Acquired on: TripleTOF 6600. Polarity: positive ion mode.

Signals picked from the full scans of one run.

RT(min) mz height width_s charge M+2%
6.42 708.817 4.2e3 4 2 -
6.42 700.834 4.1e3 4 2 -
6.42 341.680 3.9e3 3 2 -
6.42 349.670 3.8e3 4 - -
6.42 478.205 3.5e3 3 3 -
6.42 554.800 3.2e3 4 2 -
6.42 554.299 3.1e3 4 3 -
6.42 716.802 2.7e3 4 2 -
6.42 464.890 2.5e3 3 - -
6.42 469.252 2.5e3 4 2 -
6.42 711.824 2.4e3 2 - -
6.42 703.840 2.3e3 2 2 -
6.42 346.178 2.3e3 3 - -
6.42 668.775 2.3e3 4 2 -
6.42 477.871 2.1e3 3 - -
6.42 483.529 1.8e3 3 - -
6.42 636.332 1.8e3 3 - -
6.42 504.770 1.5e3 3 - -
6.42 271.077 1.3e3 4 - -
6.42 349.169 1.3e3 3 - -
6.42 354.914 1.2e3 4 - -
6.42 719.808 1.2e3 3 - -
6.44 443.233 4.6e3 4 - -
6.44 472.881 3.5e3 3 3 -
6.44 821.363 3.3e3 4 1 -
6.44 644.358 2.6e3 18 - -
6.44 464.221 1.3e3 3 3 -
6.44 412.710 1.2e3 3 - -
6.44 430.159 1.1e3 3 - -
6.45 411.187 7.4e3 7 2 -
6.45 434.907 5.5e3 16 - -
6.45 167.102 2.5e3 4 - -
6.46 109.100 2.1e3 4 - -
6.46 513.783 1.3e3 17 2 -
6.46 541.231 1.3e3 7 - -
6.48 410.940 5.8e3 4 2 -
6.48 181.024 4.1e3 5 - -
6.48 624.304 2.8e3 4 2 -
6.48 643.859 2.8e3 18 - -
6.48 640.795 1.5e3 4 - -
6.48 640.544 1.3e3 3 - -
6.49 402.700 7.9e3 4 2 -
6.49 402.451 7.7e3 4 2 -
6.49 545.596 6.2e3 4 3 -
6.49 414.931 3.2e3 3 2 -
6.49 539.593 3.1e3 4 3 -
6.49 547.583 3.1e3 3 3 -
6.49 550.928 2.9e3 3 3 -
6.49 415.182 2.7e3 4 2 -
6.49 552.906 2.6e3 3 3 -
6.49 407.443 1.8e3 3 2 -
6.49 414.682 1.7e3 3 - -
6.49 554.268 1.6e3 4 - -
6.49 616.332 1.5e3 5 - -
6.49 407.692 1.4e3 3 - -
6.49 552.572 1.4e3 3 - -
6.49 401.702 1.3e3 3 - -
6.49 407.195 1.2e3 3 - -
6.49 542.592 1.1e3 4 3 -
6.50 559.959 1.7e3 3 - -
6.52 612.820 3.4e3 7 - -
6.52 429.268 3.1e3 3 - -
6.52 644.860 1.2e3 17 - -
6.53 502.715 9.8e3 3 2 -
6.53 502.217 7.7e3 4 - -
6.53 404.970 7.7e3 3 - -
6.53 405.171 7.6e3 4 - -
6.53 509.702 7.5e3 4 - -
6.53 501.966 6.6e3 4 - -
6.53 679.267 6.6e3 3 3 -
6.53 405.370 4.6e3 3 - -
6.53 465.285 4.3e3 4 2 -
6.53 1002.929 3.1e3 3 2 -
6.53 811.091 3.0e3 11 3 -
6.53 681.938 2.8e3 4 1 -
6.53 1010.911 2.6e3 3 2 -
6.53 519.440 2.5e3 3 2 -
6.53 612.569 2.5e3 8 2 -
6.53 686.927 2.5e3 3 3 -
6.53 402.174 2.5e3 3 - -
6.53 405.571 2.4e3 4 - -
6.53 511.952 2.4e3 3 2 -
6.53 1018.896 2.3e3 3 2 -
6.53 617.929 2.2e3 3 3 -
6.53 515.446 2.0e3 3 2 -
6.53 515.697 2.0e3 5 2 -
6.53 519.691 2.0e3 4 2 -
6.53 402.374 1.8e3 3 - -
6.53 756.800 1.8e3 3 2 -
6.53 408.165 1.8e3 3 - -
6.53 519.189 1.8e3 4 - -
6.53 631.292 1.7e3 4 3 -
6.53 408.365 1.7e3 3 - -
6.53 682.602 1.7e3 3 - -
6.53 659.563 1.5e3 3 3 -
6.53 441.568 1.4e3 4 3 -
6.53 405.771 1.3e3 3 - -
6.53 520.451 1.3e3 3 - -
6.53 697.573 1.3e3 3 3 -
6.53 408.565 1.3e3 3 - -
6.53 523.434 1.2e3 3 2 -
6.53 402.574 1.2e3 3 - -
6.53 694.256 1.1e3 3 3 -
6.53 1021.906 1.0e3 4 2 -
6.55 426.822 9.4e3 4 1 -
6.55 500.526 8.1e3 4 3 -
6.55 426.621 8.1e3 4 1 -
6.55 533.275 7.9e3 4 1 -
6.55 447.570 7.4e3 3 3 -
6.55 533.025 7.0e3 4 2 -
6.55 427.022 6.3e3 4 - -
6.55 505.851 5.1e3 4 1 -
6.55 750.288 3.7e3 4 2 -
6.55 495.276 3.3e3 3 1 -
6.55 455.230 2.3e3 3 3 -
6.55 427.223 2.3e3 4 - -
6.55 427.422 2.3e3 4 - -
6.55 672.355 2.2e3 3 - -
6.55 533.776 2.2e3 4 2 -
6.55 758.274 2.1e3 4 2 -
6.55 495.201 2.0e3 4 3 -
6.55 487.876 1.9e3 3 3 -
6.55 505.515 1.7e3 4 - -
6.55 436.419 1.6e3 4 - -
6.55 436.218 1.6e3 4 - -
6.55 467.877 1.5e3 3 3 -
6.55 710.364 1.5e3 3 3 -
6.55 552.609 1.3e3 3 - -
6.55 545.270 1.3e3 3 - -
6.55 436.620 1.3e3 3 - -
6.55 345.417 1.3e3 3 - -
6.56 742.301 6.1e3 4 2 -
6.56 739.309 3.8e3 4 2 -
6.56 495.864 2.8e3 4 3 -
6.56 471.212 2.6e3 3 2 -
6.56 380.702 2.5e3 3 2 -
6.56 506.516 2.1e3 3 - -
6.56 749.043 1.9e3 3 3 -
6.56 552.442 1.1e3 3 - -
6.57 529.258 4.7e3 4 3 -
6.57 505.246 1.9e3 3 - -
6.59 181.024 4.8e3 4 - -
6.59 680.635 4.2e3 3 3 -
6.59 622.942 4.0e3 4 1 -
6.59 620.094 3.3e3 4 - -
6.59 620.294 2.9e3 7 1 -
6.59 619.894 2.2e3 3 - -
6.59 620.495 2.1e3 4 - -
6.59 620.696 1.5e3 4 - -
6.59 774.865 1.5e3 3 - -
6.59 775.118 1.3e3 3 - -
6.60 593.969 5.6e3 3 3 -
6.60 623.610 2.5e3 5 - -
6.60 183.022 2.1e3 4 - -
6.60 599.300 1.1e3 4 - -
6.62 358.839 3.9e3 4 3 -
6.62 199.129 3.8e3 3 - -
6.62 543.290 2.1e3 3 - -
6.62 364.163 2.1e3 4 - -
6.62 529.769 1.8e3 4 - -
6.62 346.189 1.7e3 4 - -
6.62 543.040 1.5e3 3 2 -
6.62 354.178 1.0e3 3 - -
6.63 674.668 4.0e3 4 - -
6.63 674.501 3.1e3 3 3 -
6.63 683.998 2.3e3 3 3 -
6.63 578.430 2.2e3 3 - -
6.63 675.003 2.0e3 3 - -
6.63 578.287 1.9e3 3 - -
6.63 578.574 1.7e3 3 - -
6.63 809.400 1.7e3 3 - -
6.63 674.333 1.5e3 4 - -
6.63 1036.551 1.5e3 3 1 -
6.63 809.200 1.4e3 4 - -
6.63 537.753 1.3e3 4 - -
6.64 717.319 8.7e3 3 1 13
6.64 575.384 8.6e3 3 1 -
6.64 504.262 8.5e3 3 - -
6.64 367.231 8.4e3 4 1 -
6.64 385.242 7.9e3 4 1 -
6.64 277.646 7.4e3 4 2 -
6.64 640.756 6.5e3 3 2 -
6.64 505.266 6.3e3 3 2 -
6.64 432.828 6.1e3 4 3 -
6.64 632.773 6.1e3 3 2 -
6.64 648.740 5.6e3 4 2 -
6.64 258.672 4.8e3 4 2 -
6.64 733.367 4.8e3 3 1 11
6.64 437.818 4.1e3 4 3 -
6.64 286.174 4.1e3 4 - -
6.64 428.168 3.6e3 4 3 -
6.64 656.726 3.5e3 3 2 -
6.64 554.275 3.4e3 4 - -
6.64 601.787 3.3e3 3 2 -
6.64 401.527 3.2e3 3 3 -
6.64 515.710 3.1e3 4 - -
6.64 560.299 3.0e3 3 - -
6.64 427.504 3.0e3 3 3 -
6.64 424.839 2.9e3 3 - -
6.64 804.351 2.8e3 3 - -
6.64 430.836 2.7e3 5 3 -
6.64 443.142 2.5e3 3 3 -
6.64 488.215 2.3e3 3 - -
6.64 423.836 2.3e3 3 3 -
6.64 324.874 2.2e3 3 - -
6.64 632.318 2.2e3 3 - -
6.64 802.390 2.2e3 4 2 -
6.64 285.632 2.1e3 4 - -
6.64 636.753 2.1e3 3 - -
6.64 656.225 2.1e3 3 - -
6.64 635.251 2.0e3 3 2 -
6.64 589.263 1.9e3 3 - -
6.64 268.164 1.8e3 4 - -
6.64 651.746 1.8e3 3 2 -
6.64 357.247 1.8e3 4 - -
6.64 545.244 1.7e3 3 2 -
6.64 645.749 1.6e3 4 2 -
6.64 412.863 1.6e3 5 3 -
6.64 664.211 1.6e3 3 2 -
6.64 643.762 1.6e3 3 2 -
6.64 410.495 1.6e3 3 3 -
6.64 132.100 1.5e3 4 - -
6.64 525.285 1.5e3 3 - -
6.64 546.255 1.5e3 6 - -
6.64 417.232 1.4e3 3 - -
6.64 523.697 1.4e3 3 - -
6.64 830.895 1.4e3 4 - -
6.64 648.239 1.3e3 4 - -
6.64 325.124 1.3e3 4 - -
6.64 561.926 1.2e3 3 3 -
6.64 699.307 1.2e3 3 - -
6.64 681.665 1.2e3 3 - -
6.64 659.731 1.2e3 3 2 -
6.64 645.250 1.2e3 4 - -
6.64 430.499 1.2e3 4 - -
6.64 249.667 1.1e3 3 - -
6.64 507.722 1.0e3 3 - -
6.64 442.806 1.0e3 7 - -
6.66 535.930 5.8e3 4 3 -
6.66 751.382 4.6e3 4 2 -
6.66 832.899 2.7e3 3 - -
6.66 501.256 1.8e3 4 3 -
6.66 567.249 1.6e3 4 3 -
6.66 269.657 1.1e3 3 - -
6.67 547.625 3.4e3 4 3 -
6.67 581.886 2.2e3 3 - -
6.67 582.088 1.8e3 3 - -
6.67 581.688 1.5e3 3 - -
6.67 582.288 1.4e3 3 - -
6.68 671.342 7.3e3 3 2 -
6.68 675.809 6.8e3 4 2 -
6.68 675.558 5.2e3 4 2 -
6.68 832.751 5.0e3 4 - -
6.68 833.085 3.7e3 4 - -
6.68 398.198 2.2e3 3 2 -
6.68 398.449 1.9e3 3 - -
6.68 447.897 1.8e3 3 3 -
6.68 634.303 1.3e3 3 - -
6.68 507.643 1.3e3 3 - -
6.68 500.055 1.1e3 2 - -
6.68 499.853 1.1e3 2 - -
6.70 682.667 3.2e3 5 3 -
6.70 526.253 1.5e3 3 2 -
6.71 533.605 8.7e3 3 3 -
6.71 578.850 1.1e3 3 - -
6.73 537.764 3.0e3 4 - -
6.73 537.514 3.0e3 4 2 -
6.73 547.252 2.4e3 4 2 -
6.73 716.016 2.2e3 3 - -
6.73 547.000 2.0e3 4 2 -
6.73 676.637 1.8e3 4 3 -
6.73 550.993 1.3e3 3 - -
6.73 543.259 1.3e3 4 2 -
6.73 723.677 1.3e3 4 3 -
6.73 551.244 1.2e3 4 2 -
6.73 636.031 1.1e3 3 - -
6.73 543.506 1.1e3 2 - -
6.74 673.335 9.9e3 4 3 -
6.74 181.024 5.8e3 7 1 40
6.74 607.521 1.2e3 4 - -
6.74 607.269 1.1e3 3 - -
6.75 639.299 7.5e3 4 2 -
6.75 529.747 4.5e3 4 2 -
6.75 650.290 1.6e3 3 - -
6.75 439.188 1.6e3 3 3 -
6.75 647.299 1.1e3 3 2 -
6.77 479.465 3.8e3 4 2 -
6.77 479.716 3.6e3 4 - -
6.77 477.195 2.9e3 3 2 -
6.77 653.615 2.9e3 3 3 -
6.77 476.945 2.7e3 3 2 -
6.77 933.909 2.1e3 4 2 -
6.77 648.284 1.7e3 3 3 -
6.77 635.591 1.4e3 3 3 -
6.77 487.954 1.4e3 3 - -
6.77 488.206 1.3e3 3 - -
6.77 645.653 1.3e3 12 3 -
6.77 480.938 1.3e3 3 - -
6.77 571.508 1.2e3 3 - -
6.77 521.858 1.2e3 3 - -
6.77 630.602 1.1e3 3 3 -
6.77 640.915 1.1e3 3 3 -
6.77 642.281 1.1e3 4 3 -
6.77 639.619 1.1e3 4 - -
6.77 481.189 1.0e3 3 - -
6.78 241.067 1.7e3 4 - -
6.78 516.787 1.1e3 4 - -
6.78 520.794 1.0e3 4 - -
6.80 387.880 9.1e3 4 3 -
6.80 400.529 8.3e3 4 3 -
6.80 592.306 3.9e3 4 2 -
6.80 405.852 3.8e3 4 3 -
6.80 395.868 2.1e3 4 3 -
6.80 405.518 2.1e3 4 - -
6.80 395.202 1.7e3 4 - -
6.80 608.274 1.6e3 4 - -
6.80 381.876 1.2e3 3 - -
6.81 300.449 9.5e3 4 - -
6.81 166.085 8.6e3 4 1 -
6.81 922.374 7.7e3 3 1 -
6.81 301.135 7.4e3 4 - -
6.81 301.463 6.6e3 4 3 -
6.81 474.179 5.0e3 3 2 -
6.81 900.391 4.3e3 3 1 -
6.81 602.310 4.1e3 3 - -
6.81 401.635 4.0e3 4 2 -
6.81 365.643 3.9e3 4 2 -
6.81 316.456 3.7e3 3 3 -
6.81 393.146 3.6e3 4 2 -
6.81 401.132 3.3e3 4 - -
6.81 473.677 3.3e3 3 - -
6.81 503.242 3.2e3 3 1 -
6.81 265.152 3.1e3 4 - -
6.81 469.672 3.1e3 4 1 -
6.81 430.703 3.0e3 4 - -
6.81 391.198 3.0e3 3 1 -
6.81 916.359 2.9e3 3 - -
6.81 305.806 2.6e3 3 - -
6.81 318.773 2.5e3 4 3 -
6.81 603.306 2.5e3 3 - -
6.81 573.356 2.4e3 4 - -
6.81 460.680 2.4e3 4 2 -
6.81 600.289 2.3e3 4 2 -
6.81 292.130 2.3e3 4 - -
6.81 477.660 2.2e3 4 2 -
6.81 295.123 2.2e3 4 3 -
6.81 932.330 2.2e3 2 - -
6.81 438.215 2.2e3 3 - -
6.81 422.679 2.1e3 4 2 -
6.81 468.668 2.1e3 4 - -
6.81 915.414 2.0e3 3 - -
6.81 357.170 1.9e3 4 - -
6.81 295.788 1.9e3 4 3 -
6.81 762.339 1.8e3 4 1 -
6.81 1161.623 1.7e3 3 - -
6.81 882.408 1.7e3 3 1 -
6.81 465.671 1.6e3 4 - -
6.81 307.456 1.6e3 4 3 -
6.81 357.666 1.5e3 4 - -
6.81 503.632 1.5e3 4 2 -
6.81 463.701 1.5e3 4 - -
6.81 324.099 1.4e3 4 3 -
6.81 385.153 1.3e3 4 2 -
6.82 455.704 5.6e3 4 2 -
6.82 717.334 2.8e3 3 1 12
6.82 461.689 2.7e3 4 2 -
6.82 408.246 2.3e3 3 - -
6.82 305.774 2.2e3 4 - -
6.82 433.195 1.3e3 4 2 -
6.84 609.782 8.4e3 3 2 -
6.84 625.297 1.7e3 4 2 -
6.84 407.854 1.6e3 4 3 -
6.86 181.024 5.3e3 5 - -
6.86 468.218 3.1e3 4 2 -
6.88 481.252 7.2e3 4 2 -
6.88 489.252 1.1e3 4 - -
6.89 441.216 7.1e3 4 3 -
6.89 586.948 6.2e3 4 3 -
6.89 324.167 5.1e3 4 - -
6.89 332.655 3.9e3 4 2 -
6.89 324.417 3.8e3 4 - -
6.89 443.203 3.7e3 4 3 -
6.89 597.831 3.6e3 5 2 -
6.89 332.905 2.8e3 3 - -
6.89 448.527 2.6e3 4 3 -
6.89 335.164 2.4e3 4 - -
6.89 435.884 2.3e3 4 - -
6.89 435.213 2.3e3 5 3 -
6.89 588.785 2.2e3 4 2 -
6.89 732.684 1.9e3 3 3 -
6.89 647.324 1.7e3 4 - -
6.89 335.415 1.6e3 4 - -
6.89 656.316 1.5e3 4 2 -
6.89 669.319 1.4e3 4 2 -
6.89 553.265 1.3e3 5 2 -
6.89 457.207 1.1e3 4 - -
6.91 510.883 5.6e3 4 3 -
6.91 383.414 3.9e3 3 2 -
6.91 516.206 3.7e3 4 3 -
6.91 383.665 2.9e3 4 - -
